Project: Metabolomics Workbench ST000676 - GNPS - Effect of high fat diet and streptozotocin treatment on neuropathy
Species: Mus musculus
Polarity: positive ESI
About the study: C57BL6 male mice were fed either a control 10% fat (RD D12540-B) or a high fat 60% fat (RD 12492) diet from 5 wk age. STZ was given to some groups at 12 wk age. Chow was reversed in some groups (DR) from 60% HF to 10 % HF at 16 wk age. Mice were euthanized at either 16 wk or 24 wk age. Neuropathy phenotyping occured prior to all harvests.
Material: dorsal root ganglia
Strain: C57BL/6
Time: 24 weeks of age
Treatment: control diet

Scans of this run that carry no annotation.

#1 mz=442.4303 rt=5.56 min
                 mass    Relative intensity
===========================================
              88.1127                   100
             442.4270                    62
             384.3852                    60
             354.3723                    35
             355.3791                    24
              89.1158                    21
             425.4018                    12
             368.3415                     8
             424.4084                     6
             298.3129                     4
             407.2498                     4
             425.3765                     3
             282.3087                     3
             393.3741                     3
             281.2032                     3
             341.3617                     3
             280.2954                     2
             389.3845                     2

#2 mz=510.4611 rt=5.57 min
                 mass    Relative intensity
===========================================
             510.4611                   100
             469.3243                    21
              59.0631                    13
             184.0731                     7
             452.4407                     6
             475.4568                     5
             492.3539                     4
             356.3871                     4
              88.1187                     3
             492.4617                     3
             492.4776                     3
             312.3622                     3
              59.0762                     2
             232.0997                     2
             493.4334                     1
             493.4585                     1

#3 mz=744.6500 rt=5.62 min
                 mass    Relative intensity
===========================================
             354.3734                   100
             744.6491                    26
             391.2819                     5
             326.3810                     3
             149.0197                     2

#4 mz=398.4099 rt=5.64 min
                 mass    Relative intensity
===========================================
             398.4128                   100
              59.0627                    30
             340.3557                     8
             381.3596                     5
             381.3728                     4
             381.3490                     4
             363.2363                     3
             310.3255                     3
             310.3576                     2
             380.4389                     2
             363.3627                     2
              85.1006                     2
             310.3429                     2
             131.0699                     1
             380.3660                     1
             338.3551                     1
             310.3106                     1

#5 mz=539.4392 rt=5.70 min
                 mass    Relative intensity
===========================================
             539.4411                   100
              59.0628                    23
             521.5487                    12
              88.1142                    10
             261.1077                     9
             521.5176                     7
             191.1049                     7
             522.4225                     4
             476.2358                     4
             149.0871                     3
             105.0276                     1

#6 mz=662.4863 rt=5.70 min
                 mass    Relative intensity
===========================================
             132.1378                   100
             383.4155                    29
             521.4509                    29
             384.3734                    21
             384.4640                    21
             585.3091                    21
             547.4554                    20
             313.3693                    19
             384.3893                    12
             312.3595                    11
             384.3450                     8
             272.1142                     7
             604.5408                     5
              59.0606                     5
              88.1125                     4
             312.3795                     4

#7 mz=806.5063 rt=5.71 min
                 mass    Relative intensity
===========================================
             184.0747                   100
             719.4604                    65
             185.0743                    17
             326.3721                    14
             370.1777                    12
             621.5361                     9
             219.1687                     7
             665.5325                     6
             747.4755                     5

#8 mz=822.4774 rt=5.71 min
                 mass    Relative intensity
===========================================
             822.4872                   100
             637.5161                     7
             735.4173                     4
             763.4995                     2
             385.2823                     2
             764.4698                     2
             762.4937                     2
             680.5073                     2
             354.4260                     2
             354.3880                     1
             566.2371                     1
             540.1985                     1
             819.8799                     1
             184.0829                     1
             649.5094                     1
             518.3094                     1
             184.0743                     1

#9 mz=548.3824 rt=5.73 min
                 mass    Relative intensity
===========================================
             475.3005                   100
             531.4039                    86
             490.4260                    71
             472.4116                    66
             363.1719                    47
             472.4309                    39
             282.3146                    38
             419.2374                    34
             270.3168                    16
             307.1112                    14
             251.0501                     8
             324.3237                     8
             105.0001                     6
             324.3394                     5
             291.1972                     5
              88.1130                     4
             345.2155                     4
              71.0834                     3

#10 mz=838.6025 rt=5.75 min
                 mass    Relative intensity
===========================================
             780.5532                   100
             697.5146                    17
             578.5228                    14
             184.0728                    11
             653.5490                    11
             696.5159                     2

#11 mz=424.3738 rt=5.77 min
                 mass    Relative intensity
===========================================
             282.3149                   100
             172.0974                    50
             298.3468                    49
             299.3597                    32
             407.3305                    28
             366.3783                    26
             407.3913                    25
             320.3260                    19
             127.0348                    16
             239.1685                    14
             407.3496                    12
              90.0199                    10
             406.4013                     9
             350.3325                     9
             350.3562                     9
             126.0864                     7
             407.2759                     6
             406.3763                     6
             382.3690                     6
             371.3708                     6
             364.3648                     6
             350.3681                     6

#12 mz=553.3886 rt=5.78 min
                 mass    Relative intensity
===========================================
             553.3889                   100
             313.1815                    17
             298.3511                     5
             535.5127                     4
             536.5099                     4
             535.4889                     1
             551.6086                     1
             551.6255                     1
             497.2885                     1
              59.0610                     1
             299.3444                     1
             263.1954                     1
             127.0900                     1
             497.2739                     1
             313.2669                     1
             311.2441                     1

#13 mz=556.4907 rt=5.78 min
                 mass    Relative intensity
===========================================
             556.4970                   100
             539.4279                    40
              88.1123                    40
             371.2325                    35
             298.3573                    19
             521.3818                    13
             507.4608                    13
             277.2159                    10
             539.4918                     7
             521.5020                     7
             418.2585                     6
             278.1096                     5

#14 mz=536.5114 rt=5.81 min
                 mass    Relative intensity
===========================================
             536.5114                   100
             298.3490                    57
             299.3473                    19
             476.3042                    11
              59.0648                     7
             281.0540                     6
             519.4741                     4
             364.1789                     4
             363.1839                     3
             420.2418                     1

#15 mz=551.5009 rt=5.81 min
                 mass    Relative intensity
===========================================
             551.5012                   100
             298.3453                     4
             239.2338                     4
             164.0211                     2
             301.1476                     1
             299.3695                     1
              95.0852                     1
             299.3451                     1

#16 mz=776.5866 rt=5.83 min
                 mass    Relative intensity
===========================================
             718.5352                   100
             577.5117                    73
             577.5327                    36
             184.0720                    36
             298.3481                    31
             591.5165                    15
             299.3539                    14
             661.6090                    11
             718.5734                    11
             703.5780                    11
             591.5342                     8
             542.4963                     7
             354.2926                     6
             340.2937                     5
             339.2923                     5
             758.6387                     4
             589.5483                     3
             313.2772                     3
             366.3081                     2

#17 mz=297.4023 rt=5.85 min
                 mass    Relative intensity
===========================================
             149.0223                   100
             150.0272                    90
             280.1643                    41
             206.0902                    27
             205.0874                    12
             196.1529                     7
             196.0911                     3
             143.1148                     3
             121.0244                     2

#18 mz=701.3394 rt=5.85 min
                 mass    Relative intensity
===========================================
             575.5044                   100
             184.0733                    27
             299.3491                     8
             298.3586                     3
             603.5536                     3
             298.3406                     2

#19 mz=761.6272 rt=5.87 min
                 mass    Relative intensity
===========================================
             703.5751                   100
             184.0732                    27

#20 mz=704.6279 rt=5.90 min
                 mass    Relative intensity
===========================================
             184.0731                   100
             185.0759                    37
             686.5668                    11
             124.9999                     5
             702.3280                     5
              86.0979                     2

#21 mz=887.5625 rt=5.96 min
                 mass    Relative intensity
===========================================
             627.5327                   100
             887.5555                    83
             702.5525                    10
             341.3038                     7
             789.6369                     5
             827.4942                     3
             740.4570                     2

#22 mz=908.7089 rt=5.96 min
                 mass    Relative intensity
===========================================
             908.6959                   100
             298.3465                    68
             631.5461                    11
             629.5441                     9
             480.3082                     7
             649.5102                     6
             339.2867                     5
             848.4794                     5
             723.5131                     4
             828.6143                     4
             828.6436                     4
             723.5470                     3
             283.0157                     3
             603.5510                     3
             628.5374                     3
             630.5345                     3
             891.5745                     3
             650.5269                     2
             630.5660                     2
             706.5484                     2
             891.5988                     2
             810.5377                     2

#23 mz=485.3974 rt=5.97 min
                 mass    Relative intensity
===========================================
             485.3957                   100
             165.0898                    23
             321.3142                    23
             149.0579                     8
             467.3984                     3
             303.3046                     3
             483.8507                     2
             363.3210                     2
             121.0271                     2
             317.3180                     2
              93.0685                     1
              97.0662                     1
             137.0598                     1
             468.4304                     1
             247.2386                     1
              59.0613                     1
              81.0723                     1

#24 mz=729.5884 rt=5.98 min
                 mass    Relative intensity
===========================================
             729.5832                   100
             184.0723                    52
             670.4501                    11
             546.4565                     7
             711.5794                     5
             524.4744                     3
             727.2584                     3
             124.9996                     2
             146.9808                     2
             669.4464                     1
             545.4501                     1
              86.0973                     1

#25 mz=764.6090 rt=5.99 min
                 mass    Relative intensity
===========================================
             623.5027                   100
             706.5377                    56
             337.2736                    10
             579.5258                     9
             184.0728                     9

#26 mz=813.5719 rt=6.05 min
                 mass    Relative intensity
===========================================
             628.5389                   100
             627.5340                    14
             341.3050                     6
             342.3086                     5
             184.0744                     2

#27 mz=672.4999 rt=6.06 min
                 mass    Relative intensity
===========================================
             672.5040                   100
             509.4588                    38
             285.2445                    23
             531.4861                    14
             388.2556                    12
             413.2976                     9
             427.3082                     8
             394.4026                     8
             399.2673                     8
             441.3305                     6
             523.4751                     4
             311.2534                     4
             559.0497                     3
             299.2503                     3
             637.5020                     3
             637.4596                     2
             185.0835                     2
             655.4894                     2
             655.5179                     2
             283.2373                     2
             399.2356                     2
             385.2760                     2

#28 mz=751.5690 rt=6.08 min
                 mass    Relative intensity
===========================================
             751.5645                   100
             578.5234                    15
             692.4967                    12
             568.5106                     9
             478.3223                     2
             734.5498                     2
             625.5128                     1
             184.0708                     1
             549.4847                     1
             566.5295                     1
             481.3176                     1
             339.2878                     1
             734.5887                     1
             577.5363                     1
             692.5550                     1
             476.3186                     1
             340.2910                     1
             577.5054                     1

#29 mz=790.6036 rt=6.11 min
                 mass    Relative intensity
===========================================
             732.5534                   100
             605.5433                    30
             184.0733                    13
             604.5399                     6
             603.5330                     4

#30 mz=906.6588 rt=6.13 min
                 mass    Relative intensity
===========================================
             629.5497                   100
             889.5799                    16
             732.5524                     8
             806.5656                     3

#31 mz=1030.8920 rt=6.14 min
                 mass    Relative intensity
===========================================
             733.5552                   100
             732.5572                    56
            1030.8954                    24
             184.0733                     9

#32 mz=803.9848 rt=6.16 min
                 mass    Relative intensity
===========================================
             618.5573                   100
             718.5801                    31
             782.5530                    19
             184.0756                    18
             621.4824                    16
             783.5627                    16
             784.5674                    15
             717.6044                    14
             604.5443                    11
             413.2595                    11
             184.0662                     8
             688.6413                     8
             758.5761                     6
             617.5550                     6
             745.4839                     5
             745.5880                     5
             618.5006                     4
             185.0692                     4
             184.0913                     4
             803.9920                     3
             688.6524                     3
             125.0047                     3

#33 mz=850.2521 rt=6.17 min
                 mass    Relative intensity
===========================================
             850.2527                   100
             355.0706                    36
             665.5488                    30
             371.0999                    24
             429.0845                    18
             732.5488                    13
             445.1162                    12
             341.0143                    10
             590.5577                     9
             281.0522                     8
             815.2051                     7
             651.5257                     7
             623.5048                     7
             815.2288                     5
             223.0615                     5
             593.1536                     4
             266.9971                     4
             297.0778                     4
             651.5532                     3
             503.1104                     3
             792.5624                     3
             665.6075                     3

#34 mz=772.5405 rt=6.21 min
                 mass    Relative intensity
===========================================
             772.5380                   100
             339.2890                    30
             385.2727                    21
             388.2595                    10
             631.5078                     7
             336.2887                     5
             587.5370                     3
             434.2658                     2
             508.2826                     2
             506.2897                     1
             754.5237                     1
             739.5677                     1
             290.2837                     1
             740.5698                     1

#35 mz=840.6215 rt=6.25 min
                 mass    Relative intensity
===========================================
             782.5699                   100
             699.5353                    53
             184.0728                    11
             655.5638                    11
             563.5374                     3
             760.6312                     2
             581.5494                     2

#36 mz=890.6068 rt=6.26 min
                 mass    Relative intensity
===========================================
             832.5845                   100
             613.5515                    24
             630.5527                    10
             184.0738                     8
             873.5935                     6
             705.5847                     4
             873.5594                     2

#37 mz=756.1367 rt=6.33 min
                 mass    Relative intensity
===========================================
             184.0716                   100
             738.6158                    39
             185.0790                    19
             697.4688                    10
             264.2721                     8
             576.5742                     7
             613.5497                     6
             582.5460                     6
             380.7867                     5
             581.5602                     3
             426.3407                     3

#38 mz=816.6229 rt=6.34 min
                 mass    Relative intensity
===========================================
             758.5707                   100
             631.5624                    30
             184.0737                    13
             675.5317                     3
             630.5547                     2

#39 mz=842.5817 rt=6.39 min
                 mass    Relative intensity
===========================================
             784.5836                   100
             657.5706                    29
             184.0729                    11
             656.5662                     5
             701.5361                     5
             655.5641                     3

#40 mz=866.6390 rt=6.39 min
                 mass    Relative intensity
===========================================
             808.5844                   100
             681.5817                    22
             184.0729                    10

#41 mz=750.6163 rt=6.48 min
                 mass    Relative intensity
===========================================
             609.5230                   100
             184.0730                    97
             692.5579                    61
             340.3961                    26
             386.2763                    22
             387.2795                    20
             185.0756                    13
             385.2737                    11
             339.2886                    10
             341.4014                    10
             362.2779                     9
             365.2656                     8
             480.3072                     8
             313.2780                     7
             364.2560                     7
             608.5044                     6
             360.2584                     6
             366.2719                     6
             363.2811                     6
             565.5430                     5
             361.2758                     5

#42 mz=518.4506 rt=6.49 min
                 mass    Relative intensity
===========================================
             518.4582                   100
             500.4459                    86
             310.3470                    47
             352.3486                     8
             381.2969                     7
             264.2703                     6
             282.3159                     5
             324.3265                     5
             380.3843                     3
             159.0603                     3
             441.3372                     2
             100.0768                     2
             362.3735                     2
             177.0898                     2
             352.3780                     2

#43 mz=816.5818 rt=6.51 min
                 mass    Relative intensity
===========================================
             816.5756                   100
             631.5646                    65
             675.5332                    38
             758.5657                    12
             184.0728                     9

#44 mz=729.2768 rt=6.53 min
                 mass    Relative intensity
===========================================
             549.5378                   100
             184.0729                    89
             547.5281                    60
             567.5560                    54
             548.5345                    53
             264.2668                    49
             566.5634                    44
             390.2719                    36
             391.2732                    30
             603.5144                    25
             536.5278                    24
             265.2861                    20
             549.4763                    19
             266.2667                    17
             265.2667                    13
             252.2633                    13
             341.4021                    11
             340.2908                    11
             603.5040                    10
             567.5280                    10
             547.5472                    10
             588.5306                     5

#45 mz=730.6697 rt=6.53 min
                 mass    Relative intensity
===========================================
             340.3934                   100
             730.6682                    26
             184.0726                     3

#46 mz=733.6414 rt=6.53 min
                 mass    Relative intensity
===========================================
             184.0736                   100
             185.0764                    36
             186.0777                    16
             715.5990                     7
             124.9991                     3
             731.2701                     3

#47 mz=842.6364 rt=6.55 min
                 mass    Relative intensity
===========================================
             784.5826                   100
             657.5782                    51
             184.0732                    10
             701.5460                     5
             656.5782                     3
             655.5610                     2

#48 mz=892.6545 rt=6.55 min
                 mass    Relative intensity
===========================================
             834.5956                   100
             892.6419                    55
             707.5931                    24
             615.5715                    15
             184.0733                     9
             794.6442                     6
             650.6365                     6
             812.6731                     6
             832.5480                     4
             875.5947                     4
             632.6010                     4
             648.6269                     3
             614.5900                     3
             812.7120                     2
             649.6215                     2

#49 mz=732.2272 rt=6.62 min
                 mass    Relative intensity
===========================================
             184.0733                   100
             185.0754                    11
             591.5236                     7
             714.5960                     3
             590.5204                     3
             125.0004                     2

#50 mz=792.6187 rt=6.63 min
                 mass    Relative intensity
===========================================
             734.5682                   100
             607.5555                    73
             184.0730                    52
             651.5335                    39
             606.5531                    16
             605.5480                    11
             526.3257                     2

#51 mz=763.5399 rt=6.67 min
                 mass    Relative intensity
===========================================
             184.0733                   100
             185.0762                    49
             186.0776                    37
             761.1534                     6
             187.0809                     5
             125.0001                     3

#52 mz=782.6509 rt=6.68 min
                 mass    Relative intensity
===========================================
             723.4930                   100
             599.5011                    66
             577.5173                    23
             146.9813                    12
             184.0729                     9

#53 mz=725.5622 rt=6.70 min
                 mass    Relative intensity
===========================================
             362.2774                   100
             361.2734                    79
             584.5115                    60
             364.2601                    59
             365.2643                    50
             485.2865                    10
             707.5251                     9
             484.2820                     8
             266.2840                     6
             203.1804                     5
             583.5060                     4
             267.2865                     4
             279.2711                     4
             269.2290                     3
             280.2730                     3
             270.2305                     3
             204.1836                     3
             439.2989                     2
             723.2177                     2

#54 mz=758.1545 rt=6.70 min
                 mass    Relative intensity
===========================================
             184.0732                   100
             185.0794                     7
             734.5752                     4
             733.6116                     4
             755.5855                     4
             755.6228                     3
             617.5236                     2
             125.0011                     2

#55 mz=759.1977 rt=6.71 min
                 mass    Relative intensity
===========================================
             184.0717                   100
             605.5504                    15
             185.0770                    13
             757.5723                     8
             756.5378                     7
             734.5709                     7
             735.5558                     5
             756.5897                     5
             186.0768                     3
             755.6070                     3
             735.5963                     3
             698.4709                     3

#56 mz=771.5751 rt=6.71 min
                 mass    Relative intensity
===========================================
             753.6041                   100
             760.5876                    75
             591.5531                    31
             573.5410                    24
             184.0726                    17
             262.2498                    10
             723.4995                     8
             263.2564                     7
             590.5465                     6
             572.5414                     6
             561.5430                     5
             599.5076                     4
             609.5544                     3
             575.5671                     3
             630.5475                     3
             761.5988                     3

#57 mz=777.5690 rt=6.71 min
                 mass    Relative intensity
===========================================
             777.5609                   100
             636.5406                    49
             592.5738                    21
             635.5439                     3
             591.5761                     3
             340.3003                     2
             760.5663                     2
             635.5236                     2
             386.2860                     2
             388.2971                     1
             591.5486                     1
             341.2991                     1
             387.2848                     1

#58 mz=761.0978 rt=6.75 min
                 mass    Relative intensity
===========================================
             184.0728                   100
             185.0753                    12
             124.9998                     7
              86.0975                     3
             758.1550                     3
             759.1564                     3
             496.3373                     2

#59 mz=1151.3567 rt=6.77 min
                 mass    Relative intensity
===========================================
             760.5851                   100
             782.5659                    85
            1151.3618                    71
             783.5527                    13
             723.5021                    11
             184.0750                    10
             504.3362                     8
             761.5928                     6
             783.5815                     5
             761.6326                     3
             599.4911                     2
             761.5761                     2
            1023.2152                     2

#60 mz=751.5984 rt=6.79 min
                 mass    Relative intensity
===========================================
             362.2775                   100
             361.2747                    83
             610.5272                    78
             390.2774                    69
             391.2804                    64
             485.2866                    12
             733.5336                    11
             484.2830                     9
             609.5263                     7
             203.1795                     5
             388.2921                     4
             293.3041                     4
             269.2266                     4
             292.3010                     4
             749.1500                     4
             270.2299                     3
             204.1819                     3
             465.3163                     3
             464.3141                     3
             387.2902                     3
             305.2857                     2
             133.1008                     2

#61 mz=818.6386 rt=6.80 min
                 mass    Relative intensity
===========================================
             760.5854                   100
             818.6337                    26
             184.0737                    12
             677.5472                     6

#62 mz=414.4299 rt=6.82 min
                 mass    Relative intensity
===========================================
             414.4294                   100
             396.4192                    35
             312.3667                    26
             328.3560                    22
             310.3466                    16
             302.1516                     2
              85.0670                     2
             301.1448                     1
             326.9601                     1

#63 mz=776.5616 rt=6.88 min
                 mass    Relative intensity
===========================================
             776.5671                   100
             387.2883                    14
             635.5377                    11
             361.2706                     8
             591.5666                     7
             390.2770                     6
             416.2910                     6
             184.0726                     5
             389.3026                     2
             741.6066                     2
             718.5607                     1
             510.2977                     1
             339.2956                     1
             758.5477                     1
             340.2918                     1
             759.6101                     1
             388.2590                     1
             484.2722                     1
             185.0766                     1
             577.5122                     1
             341.2950                     1
